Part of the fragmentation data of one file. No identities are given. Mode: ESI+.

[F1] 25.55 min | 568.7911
m/z        Int.
---------------------
110.0715   973
187.1055   384
352.1655   368
515.2609   670
515.5147   1000
515.7638   569
516.0103   268
542.5286   198
564.7875   308
568.7900   669

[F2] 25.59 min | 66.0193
m/z        Int.
---------------------
47.9520    1000

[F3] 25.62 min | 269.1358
m/z        Int.
---------------------
73.0660    656
81.0690    389
123.0413   1000
156.0129   437
167.0321   359
169.1016   573
181.1193   444
224.0827   414
227.1411   586
228.0310   368

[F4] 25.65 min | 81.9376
m/z        Int.
---------------------
41.0360    277
53.0394    190
54.0343    1000
55.0537    635
67.0417    310
79.0553    187
80.0567    34

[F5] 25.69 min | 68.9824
m/z        Int.
---------------------
40.0264    303
40.4939    89
41.0394    311
41.0958    98
42.0340    1000
42.0578    36

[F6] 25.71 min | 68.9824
m/z        Int.
---------------------
41.0030    97
42.0346    1000
52.0161    354

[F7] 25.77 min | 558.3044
m/z        Int.
---------------------
70.0642    88
311.1734   77
327.2344   64
415.2635   83
527.6979   65
531.2744   139
532.2708   72
536.7053   148
549.7875   98
558.3003   1000

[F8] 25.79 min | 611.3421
m/z        Int.
---------------------
155.0825   992
187.1439   1000
215.1376   892
243.1310   641
344.1831   839
355.0612   455
457.2626   715
498.2492   528
531.0675   719
611.3348   657

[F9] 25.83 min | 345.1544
m/z        Int.
---------------------
81.0694    95
86.0952    100
102.0727   79
102.9827   95
168.0306   74
169.1357   146
188.1442   145
270.1631   130
281.0280   112
345.1513   1000

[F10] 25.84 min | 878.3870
m/z        Int.
---------------------
104.0524   45
386.1807   27
514.2448   26
575.6840   21
662.3097   128
663.2999   21
750.5670   25
819.7841   45
860.3746   31
878.3829   1000

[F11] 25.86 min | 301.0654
m/z        Int.
---------------------
62.9821    197
144.0793   138
173.0818   171
195.0750   112
211.0690   162
226.0756   170
227.1138   245
239.0639   1000
255.1113   830
283.0522   217

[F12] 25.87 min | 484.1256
m/z        Int.
---------------------
60.0436    443
86.0961    176
100.1100   159
129.1011   432
228.0317   1000
233.0494   305
246.0038   442
277.0375   332
401.2865   219
466.1171   164

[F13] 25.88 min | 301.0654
m/z        Int.
---------------------
57.0340    140
62.9813    311
94.0722    138
211.0694   214
219.0493   255
227.1148   208
239.0640   1000
241.0957   183
255.1116   666
283.0530   463

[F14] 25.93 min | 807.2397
m/z        Int.
---------------------
233.0447   70
277.0371   133
378.1710   71
471.1300   164
515.1194   1000
516.1226   177
533.1296   529
551.1412   182
569.1704   86
656.8163   56

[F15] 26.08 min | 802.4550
m/z        Int.
---------------------
178.0434   63
234.1172   41
254.1438   73
530.7976   71
637.2403   40
674.7080   261
675.0316   70
675.3750   42
675.6956   86
802.4539   1000

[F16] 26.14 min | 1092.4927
m/z        Int.
---------------------
880.8453   114
898.2496   33
948.9225   50
1029.4441  32
1031.6783  164
1074.9182  58
1082.5265  38
1085.4951  27
1086.4241  34
1092.4929  1000

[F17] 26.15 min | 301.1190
m/z        Int.
---------------------
99.0783    49
187.0823   64
208.1360   56
210.0879   156
227.1163   174
240.0809   85
241.0949   67
255.1112   1000
266.0760   77
283.1008   55

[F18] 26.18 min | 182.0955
m/z        Int.
---------------------
42.0330    59
52.9477    96
79.0549    47
101.0374   53
125.0525   65
164.1084   71
167.0720   198
179.9588   43
180.0782   387
182.0947   1000

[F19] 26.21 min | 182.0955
m/z        Int.
---------------------
54.0334    222
55.0303    252
58.0371    329
69.0454    383
96.9380    286
125.0547   406
140.9589   538
167.0693   254
180.0779   665
182.0960   1000

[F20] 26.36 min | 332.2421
m/z        Int.
---------------------
72.0816    299
85.0289    1000
103.0377   324
109.0666   428
114.0636   342
120.0789   314
169.0848   542
255.1580   295
286.0672   309
332.2409   444

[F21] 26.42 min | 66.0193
m/z        Int.
---------------------
65.0428    64
65.9654    1000
66.0360    32

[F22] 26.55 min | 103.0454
m/z        Int.
---------------------
44.9909    439
45.0344    984
46.9871    451
51.0237    784
56.9438    218
56.9643    346
60.0020    534
72.9364    409
74.9342    286
77.0384    1000

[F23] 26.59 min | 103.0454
m/z        Int.
---------------------
40.9698    288
44.9919    510
46.9870    441
51.0223    153
57.9344    579
59.0088    335
72.9375    719
74.9418    244
75.0212    108
77.0385    1000

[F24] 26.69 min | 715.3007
m/z        Int.
---------------------
120.0812   125
213.0587   71
220.1078   86
464.0230   100
482.6927   145
504.1859   63
539.2681   212
540.2661   170
632.6081   115
715.2938   1000

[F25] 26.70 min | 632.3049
m/z        Int.
---------------------
130.0645   589
159.0735   663
187.0691   585
217.0999   643
280.1326   693
359.1181   955
494.9018   425
576.7338   394
613.8057   456
632.2972   1000

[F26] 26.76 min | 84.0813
m/z        Int.
---------------------
40.9708    98
41.0390    32
51.9396    77
54.9390    129
55.9460    119
56.0501    1000
56.9424    97
56.9654    144
69.0590    67
84.0802    306

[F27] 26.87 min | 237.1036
m/z        Int.
---------------------
44.0487    121
91.0555    212
97.9646    115
115.9588   203
120.0773   137
134.9940   163
137.0926   145
146.0572   122
154.0618   171
194.0947   1000

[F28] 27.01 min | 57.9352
m/z        Int.
---------------------
42.0348    399
43.0423    185
43.1243    24
55.9344    64
57.9351    1000

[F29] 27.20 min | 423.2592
m/z        Int.
---------------------
70.0640    578
72.0801    1000
113.0947   556
166.0870   437
215.1155   450
269.0357   485
310.1726   465
314.8654   405
321.6999   635
343.1968   570

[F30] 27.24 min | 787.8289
m/z        Int.
---------------------
114.1037   14
175.1170   29
532.1351   14
694.7929   61
695.2910   26
695.7985   16
778.8132   68
779.3185   48
779.8116   16
787.8223   1000

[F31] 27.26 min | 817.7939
m/z        Int.
---------------------
481.1711   96
518.2368   111
787.7772   111
792.3240   97
799.2831   118
807.7810   100
808.2905   252
808.7827   254
809.2759   145
817.7889   1000

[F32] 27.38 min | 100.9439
m/z        Int.
---------------------
44.0500    100
55.0548    129
55.9345    142
56.9432    56
58.0307    43
72.9374    1000

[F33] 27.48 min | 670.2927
m/z        Int.
---------------------
398.1806   209
509.2294   212
624.2648   192
630.2650   196
639.2735   393
639.7732   351
648.2814   871
648.7758   425
652.2780   179
670.2861   1000

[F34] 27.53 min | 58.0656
m/z        Int.
---------------------
42.0342    1000
43.0420    516
56.0489    102
58.0642    166

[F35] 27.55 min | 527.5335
m/z        Int.
---------------------
70.0654    1000
71.0692    72
175.1183   47
193.0962   38
415.1953   39
509.2397   52

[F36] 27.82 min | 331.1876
m/z        Int.
---------------------
70.0650    870
93.0687    968
95.0846    850
97.1000    719
123.0771   711
135.1165   688
195.1171   1000
197.1308   671
241.1210   757
267.1747   686

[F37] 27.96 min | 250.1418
m/z        Int.
---------------------
79.0158    397
122.0588   1000
145.0995   297
146.0574   442
179.0511   671
186.9016   233
187.0541   444
188.9037   344
217.9096   586
232.0049   370

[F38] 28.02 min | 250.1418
m/z        Int.
---------------------
41.0404    541
67.0534    698
81.0690    896
144.9363   300
186.0536   423
187.1247   1000
193.0263   329
199.0787   607
204.1034   371
221.8022   550

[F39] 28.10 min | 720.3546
m/z        Int.
---------------------
185.0894   257
203.1019   813
348.1567   285
405.1757   393
490.2632   289
518.2565   1000
550.1557   243
605.2062   206
615.3096   198
720.3640   708

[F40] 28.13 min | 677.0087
m/z        Int.
---------------------
86.0963    138
352.1606   103
605.6346   117
608.9790   114
612.5507   112
663.6562   116
671.0239   166
671.2816   106
671.3354   205
677.0060   1000

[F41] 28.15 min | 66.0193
m/z        Int.
---------------------
43.9196    213
56.9655    1000

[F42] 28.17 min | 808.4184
m/z        Int.
---------------------
120.0808   198
308.1244   140
478.1696   122
502.2590   179
603.3050   120
622.3076   192
693.1903   121
735.1117   116
760.8307   108
808.4193   1000

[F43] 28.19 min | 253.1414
m/z        Int.
---------------------
70.0642    654
81.0713    1000
91.0517    817
95.0472    746
99.0457    789
115.0881   450
121.0604   543
137.0574   857
140.9584   433
175.0744   848

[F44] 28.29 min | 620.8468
m/z        Int.
---------------------
70.0657    55
157.1301   22
158.0903   34
175.1185   62
183.1466   49
211.1420   30
349.2070   24
357.7213   83
611.8340   38
620.8421   1000

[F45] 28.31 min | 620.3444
m/z        Int.
---------------------
70.0654    67
112.0883   41
129.1008   29
175.1174   54
183.1477   38
357.7187   76
426.2520   27
611.8358   28
612.3204   30
620.3431   1000

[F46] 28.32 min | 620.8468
m/z        Int.
---------------------
70.0644    120
86.0949    188
183.1465   93
211.1402   103
357.7128   88
400.9370   55
514.1385   63
515.7667   59
612.3266   58
620.8430   1000

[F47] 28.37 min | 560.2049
m/z        Int.
---------------------
44.0501    290
86.0977    134
116.0677   145
120.9657   130
129.1018   256
138.0666   151
227.1032   169
253.0751   446
384.1697   1000
560.2047   729

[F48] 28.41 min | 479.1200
m/z        Int.
---------------------
86.0953    129
177.0497   95
179.0135   94
179.0288   81
203.0682   89
267.1268   82
303.0851   1000
304.0862   133
304.1598   109
425.1308   118

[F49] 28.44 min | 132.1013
m/z        Int.
---------------------
42.0340    129
44.0501    115
46.9876    85
56.9414    63
62.9818    170
67.9347    1000
88.0132    68
90.9038    112
90.9771    104
99.9238    65

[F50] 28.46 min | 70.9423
m/z        Int.
---------------------
42.0338    531
43.0186    487
43.0532    90
44.0490    251
53.9388    687
54.0331    291
70.9425    1000

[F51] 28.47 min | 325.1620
m/z        Int.
---------------------
73.0633    629
83.0826    436
89.0587    338
109.1026   346
166.0486   650
174.1038   336
179.0026   424
223.0925   480
281.1293   427
325.1608   1000

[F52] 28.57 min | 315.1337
m/z        Int.
---------------------
107.0290   121
107.0861   171
173.8677   101
183.1160   96
252.1005   110
259.1040   95
270.0547   1000
287.1345   274
298.0472   153
315.1342   707

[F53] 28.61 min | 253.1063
m/z        Int.
---------------------
67.0542    1000
95.0860    421
97.0633    359
98.9828    672
137.0621   382
161.0910   460
164.1014   449
203.0345   427
204.8772   385
235.1676   326

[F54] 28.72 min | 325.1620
m/z        Int.
---------------------
97.0652    564
125.0571   583
127.0765   492
161.0899   634
165.0650   496
177.0874   572
251.7767   461
252.1889   636
307.1810   467
325.1613   1000

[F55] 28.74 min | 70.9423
m/z        Int.
---------------------
41.0390    441
42.0330    185
43.0176    424
43.0540    285
43.9558    527
44.0478    186
53.9397    1000
55.9346    823
56.0493    173
70.9415    590

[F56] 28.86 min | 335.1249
m/z        Int.
---------------------
121.0845   105
212.0788   149
225.0742   123
226.0731   98
229.0983   101
241.0946   1000
255.1113   175
258.0254   96
283.1049   851
286.0248   121

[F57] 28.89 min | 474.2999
m/z        Int.
---------------------
45.0340    65
76.0220    77
89.0591    151
120.0812   78
159.1102   106
175.1151   67
271.1722   104
412.6552   104
426.0083   74
474.3017   1000

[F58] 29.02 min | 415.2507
m/z        Int.
---------------------
45.0339    183
87.0434    108
89.0600    526
113.0888   146
127.0480   123
133.0645   97
141.0159   158
159.1161   1000
225.2322   106
363.1397   225

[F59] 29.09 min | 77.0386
m/z        Int.
---------------------
44.9920    238
51.0235    1000
51.0485    59
62.9806    132

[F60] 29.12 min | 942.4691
m/z        Int.
---------------------
274.1165   54
692.3240   73
724.3402   67
771.3953   151
811.3477   53
811.3933   93
850.0515   53
857.4109   203
892.6481   96
942.4609   1000

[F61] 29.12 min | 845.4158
m/z        Int.
---------------------
101.0711   226
195.0862   278
453.1773   550
586.2943   307
712.3299   365
718.0554   407
791.0118   313
791.7170   408
810.6702   339
845.4141   1000

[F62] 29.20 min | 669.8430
m/z        Int.
---------------------
70.0658    78
86.0951    21
224.1027   22
501.3146   93
584.2884   30
597.8163   70
598.3204   53
610.3126   42
660.8359   54
669.8411   1000

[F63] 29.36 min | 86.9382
m/z        Int.
---------------------
41.0403    328
42.9677    280
43.0194    356
43.0545    313
44.0502    582
56.0485    242
56.9637    129
58.9944    204
69.9337    1000
70.9422    848

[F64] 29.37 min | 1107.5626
m/z        Int.
---------------------
663.7682   126
709.1193   124
847.2916   115
964.3796   202
979.4243   52
1003.9963  66
1033.8400  53
1066.1830  220
1099.8408  232
1107.5577  1000

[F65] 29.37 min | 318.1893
m/z        Int.
---------------------
43.0183    113
138.0553   145
164.0684   118
226.0740   252
229.0953   226
241.0960   1000
255.1124   236
256.0948   555
283.1078   427
301.1144   78

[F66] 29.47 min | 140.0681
m/z        Int.
---------------------
53.0009    64
54.9472    735
77.0373    55
83.9300    1000
94.0715    59
95.9717    117
96.0783    57
96.9590    76
97.9339    88
98.9373    71

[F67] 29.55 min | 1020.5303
m/z        Int.
---------------------
100.1128   157
115.0832   24
131.8975   31
855.0566   44
861.6699   22
922.5168   21
951.4600   87
975.2099   40
986.8380   57
1020.5261  1000

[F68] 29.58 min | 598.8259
m/z        Int.
---------------------
86.0966    29
158.0897   18
175.1181   56
205.0877   28
208.1439   232
265.1041   18
401.1539   20
422.2171   40
589.8178   20
598.8230   1000

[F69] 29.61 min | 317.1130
m/z        Int.
---------------------
45.0545    604
141.0676   681
182.0958   737
227.1130   528
238.8911   468
259.0363   506
271.1111   1000
289.1132   461
289.1362   688
299.1410   512

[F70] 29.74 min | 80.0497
m/z        Int.
---------------------
53.0392    987
54.0424    174
78.0420    541
80.0514    1000

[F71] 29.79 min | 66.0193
m/z        Int.
---------------------
43.0294    1000

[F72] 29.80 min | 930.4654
m/z        Int.
---------------------
129.1001   60
512.1782   86
606.3128   52
856.7333   70
904.4628   84
905.4749   69
912.4505   512
913.4478   204
918.6569   85
930.4626   1000

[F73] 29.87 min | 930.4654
m/z        Int.
---------------------
120.0780   40
356.1835   41
672.2535   44
707.6923   69
894.4352   150
904.4641   105
912.4470   681
913.4517   137
926.2501   49
930.4634   1000

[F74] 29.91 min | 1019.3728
m/z        Int.
---------------------
395.1115   63
464.7159   98
768.2635   100
839.1906   51
870.3618   53
959.5975   79
985.3567   50
988.3568   58
1011.8408  113
1019.3664  1000

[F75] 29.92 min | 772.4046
m/z        Int.
---------------------
104.0533   70
129.1029   79
227.0946   56
313.1884   42
331.1956   295
478.2674   90
480.7047   46
670.7245   60
754.3760   50
772.3977   1000

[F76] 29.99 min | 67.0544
m/z        Int.
---------------------
40.0192    339
41.0269    174
41.0388    1000
42.7372    49
50.0134    51
67.0539    132

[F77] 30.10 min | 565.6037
m/z        Int.
---------------------
129.1012   79
166.0597   205
234.1214   223
251.1487   1000
324.1437   76
435.1783   89
437.2273   616
453.1847   194
481.1812   307
538.2744   135

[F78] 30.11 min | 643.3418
m/z        Int.
---------------------
70.0664    115
175.1199   147
273.1285   188
614.2644   392
625.8033   142
629.2743   436
631.7621   123
634.3155   126
635.2645   245
643.3424   1000

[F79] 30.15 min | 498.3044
m/z        Int.
---------------------
86.0978    413
87.0994    45
159.0747   48
175.1184   86
241.1567   52
271.1736   51
287.0864   44
468.2924   128
480.2903   72
498.3004   1000

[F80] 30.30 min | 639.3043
m/z        Int.
---------------------
431.2103   76
609.2865   86
621.3062   110
621.8105   125
624.2977   248
624.8008   101
629.2935   229
629.8013   164
630.2952   81
639.2990   1000

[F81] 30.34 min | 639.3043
m/z        Int.
---------------------
609.2840   132
615.2920   77
621.3110   141
624.2999   217
624.8018   268
625.2956   75
629.3003   427
629.8018   195
630.2928   86
639.3012   1000

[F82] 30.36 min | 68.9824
m/z        Int.
---------------------
41.0390    1000
42.0337    367
42.0423    529
54.1358    81

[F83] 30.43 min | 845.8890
m/z        Int.
---------------------
606.3243   373
606.8334   167
633.7874   146
639.2974   154
644.2687   258
664.2582   220
752.8573   146
796.7005   154
799.4044   157
845.8852   1000

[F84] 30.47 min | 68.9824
m/z        Int.
---------------------
41.0393    457
42.0344    1000

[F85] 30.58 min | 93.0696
m/z        Int.
---------------------
41.0392    87
44.9919    38
51.0241    367
60.9884    100
62.9831    38
75.0004    43
77.0384    1000
91.0562    87

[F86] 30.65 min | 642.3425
m/z        Int.
---------------------
110.0717   181
166.0599   342
223.1536   204
234.1198   245
251.1496   829
549.7932   165
606.3276   460
606.8304   388
633.3376   406
642.3406   1000

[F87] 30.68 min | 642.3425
m/z        Int.
---------------------
166.0607   280
223.1543   331
234.1223   277
251.1488   1000
585.7913   339
606.3289   877
606.8297   489
633.3369   320
633.8376   351
642.3411   927

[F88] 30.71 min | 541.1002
m/z        Int.
---------------------
110.0707   47
236.9831   41
306.0558   43
321.0753   120
350.0416   105
365.0660   1000
366.0694   75
408.9626   31

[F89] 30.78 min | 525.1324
m/z        Int.
---------------------
72.0805    75
74.0589    152
159.0699   86
263.1283   150
310.9774   94
317.1104   133
334.0682   116
349.0940   1000
387.1808   90
499.2789   89

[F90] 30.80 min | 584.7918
m/z        Int.
---------------------
71.0485    78
109.0752   170
136.0863   166
164.0776   248
554.2770   81
561.7881   303
562.2878   157
562.7936   1000
563.2963   634
563.7975   132

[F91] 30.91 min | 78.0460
m/z        Int.
---------------------
49.9878    215
50.0134    439
51.0217    127
52.0308    902
78.0473    1000

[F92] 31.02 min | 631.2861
m/z        Int.
---------------------
82.9809    142
156.0779   102
180.1007   114
201.1202   97
245.0737   85
371.2232   110
482.3400   97
585.2778   1000
586.2756   185
631.2907   295

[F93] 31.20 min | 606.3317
m/z        Int.
---------------------
110.0716   180
166.0596   304
223.1545   129
234.1214   234
251.1492   739
252.1524   149
437.2269   130
549.7879   287
550.2874   161
606.3293   1000

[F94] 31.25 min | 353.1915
m/z        Int.
---------------------
84.0801    118
123.0405   141
128.0704   42
165.0957   40
181.0812   184
210.0349   215
221.1050   138
247.1242   47
253.0772   1000
279.0930   146

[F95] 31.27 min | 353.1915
m/z        Int.
---------------------
84.0806    178
110.0694   34
123.0421   119
181.0834   145
210.0359   130
221.1069   148
247.1236   34
253.0781   1000
279.0926   320
353.1946   55

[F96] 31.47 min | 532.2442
m/z        Int.
---------------------
86.0952    1000
104.0507   618
158.1341   680
198.1293   652
267.1271   534
356.1226   760
391.1601   599
419.1592   828
456.2460   945
469.0044   694

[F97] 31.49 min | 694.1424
m/z        Int.
---------------------
86.0966    104
101.0697   74
183.1110   140
199.1790   106
315.0837   78
419.1664   84
431.1996   107
611.3093   73
663.4475   85
694.1370   1000

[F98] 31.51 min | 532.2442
m/z        Int.
---------------------
86.0968    713
166.0886   373
185.1233   437
199.0685   400
203.0814   1000
320.1198   418
356.1778   371
419.1551   413
514.4509   456
532.2375   395

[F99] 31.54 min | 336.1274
m/z        Int.
---------------------
96.0432    78
98.9357    69
153.0196   67
162.0920   60
166.0657   62
171.0267   64
194.0648   91
222.0554   1000
245.9419   60
336.1247   114

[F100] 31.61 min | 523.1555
m/z        Int.
---------------------
86.0943    198
143.1172   160
183.1126   228
193.9185   797
253.1982   151
343.1289   320
351.2089   206
361.1411   686
441.0999   1000
442.1057   292

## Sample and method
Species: Homo sapiens
Acquired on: 6545 Q-TOF LC/MS
Study: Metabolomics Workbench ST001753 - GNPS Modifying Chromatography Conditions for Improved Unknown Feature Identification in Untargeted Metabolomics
